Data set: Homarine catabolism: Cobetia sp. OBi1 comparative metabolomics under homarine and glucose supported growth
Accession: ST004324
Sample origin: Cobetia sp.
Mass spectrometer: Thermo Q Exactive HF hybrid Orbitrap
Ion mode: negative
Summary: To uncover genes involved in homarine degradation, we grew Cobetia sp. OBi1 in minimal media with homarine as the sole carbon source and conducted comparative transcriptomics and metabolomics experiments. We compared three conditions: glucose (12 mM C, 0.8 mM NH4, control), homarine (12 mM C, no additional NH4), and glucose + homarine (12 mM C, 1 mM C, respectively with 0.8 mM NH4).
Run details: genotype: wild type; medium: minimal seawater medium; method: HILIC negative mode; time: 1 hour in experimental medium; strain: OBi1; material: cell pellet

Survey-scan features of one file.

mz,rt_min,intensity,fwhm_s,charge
122.035,5.69,7.8e4,7,-
198.078,5.69,5.6e4,5,-
185.082,5.69,4.1e4,9,-
135.055,5.69,3.5e4,12,-
146.035,5.69,3.2e4,17,-
107.933,5.72,4.1e4,53,-
269.249,5.72,3.1e4,16,-
405.111,5.76,3.1e4,18,-
157.086,5.76,2.9e4,12,-
147.067,5.80,8.5e4,7,-
89.013,5.80,4.1e4,21,-
104.024,5.83,3.7e4,15,-
509.113,5.84,4.5e4,27,-
227.079,5.87,4.7e4,43,-
130.930,5.87,4.6e4,61,-
120.056,5.89,2.7e5,4,-
210.059,5.89,2.5e5,21,-
145.051,5.89,2.5e5,4,-
107.043,5.89,2.0e5,4,-
110.024,5.89,2.0e5,30,-
141.000,5.89,2.0e5,74,-
105.045,5.89,1.9e5,4,-
133.051,5.89,1.8e5,4,-
121.051,5.89,1.7e5,5,-
122.035,5.89,1.4e5,4,-
148.051,5.89,1.3e5,4,-
118.040,5.89,1.3e5,4,-
134.035,5.89,1.2e5,4,-
96.056,5.89,1.2e5,4,-
159.067,5.89,1.2e5,5,-
157.051,5.89,1.2e5,3,-
147.067,5.89,1.1e5,4,-
171.067,5.89,1.1e5,4,-
138.066,5.89,9.1e4,4,-
93.019,5.89,8.5e4,4,-
239.140,5.89,8.2e4,61,-
175.062,5.89,7.7e4,3,-
152.034,5.89,7.5e4,28,-
122.024,5.89,6.7e4,36,-
189.077,5.89,6.5e4,8,-
